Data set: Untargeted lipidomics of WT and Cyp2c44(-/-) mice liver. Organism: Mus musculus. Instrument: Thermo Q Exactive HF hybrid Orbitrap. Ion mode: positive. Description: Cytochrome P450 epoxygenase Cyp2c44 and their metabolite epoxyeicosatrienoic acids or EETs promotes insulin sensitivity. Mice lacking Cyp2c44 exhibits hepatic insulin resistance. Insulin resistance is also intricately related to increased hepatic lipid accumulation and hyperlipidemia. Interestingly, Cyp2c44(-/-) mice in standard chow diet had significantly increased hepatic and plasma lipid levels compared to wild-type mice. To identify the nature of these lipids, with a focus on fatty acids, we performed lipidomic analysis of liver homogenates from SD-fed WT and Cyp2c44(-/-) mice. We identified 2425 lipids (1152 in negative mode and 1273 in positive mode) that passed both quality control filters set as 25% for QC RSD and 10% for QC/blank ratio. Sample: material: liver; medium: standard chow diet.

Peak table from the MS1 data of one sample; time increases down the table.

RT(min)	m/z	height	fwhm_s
10.20	1523.3647	2.2e6	4
10.20	212.9434	2.0e6	5
10.20	776.7536	1.9e6	4
10.20	212.9499	1.6e6	5
10.21	750.7363	3.8e6	4
10.21	551.5021	2.1e6	6
10.21	1113.9028	1.7e6	5
10.23	690.6196	9.5e6	7
10.23	980.8634	8.4e6	10
10.23	942.8481	4.3e6	5
10.23	1525.3805	3.4e6	4
10.23	884.8059	2.7e6	5
10.23	914.8893	2.6e6	4
10.23	429.3723	2.6e6	23
10.23	858.7936	2.2e6	4
10.23	792.7828	9.9e5	4
10.24	888.8756	8.4e6	4
10.24	936.8403	5.7e6	4
10.24	966.8493	2.3e6	4
10.24	1099.9446	2.2e6	18
10.24	962.8517	1.8e6	5
10.24	1088.9228	1.2e6	5
10.26	692.6348	8.3e6	3
10.26	806.7982	7.1e6	5
10.26	910.8245	4.8e6	5
10.26	808.7737	4.4e6	3
10.26	386.3778	3.8e6	3
10.26	640.6039	2.9e6	3
10.26	1341.2152	2.8e6	3
10.26	551.4813	1.6e6	6
10.26	1001.0716	1.1e6	6
10.26	813.6881	9.9e5	139
10.27	780.7815	8.7e6	5
10.27	1553.4156	5.1e6	4
10.27	912.8391	5.1e6	7
10.27	1006.8786	3.9e6	5
10.27	763.7536	2.0e6	4
10.27	232.7077	1.6e6	4
10.27	232.7154	1.1e6	4
10.27	232.9587	9.4e5	4
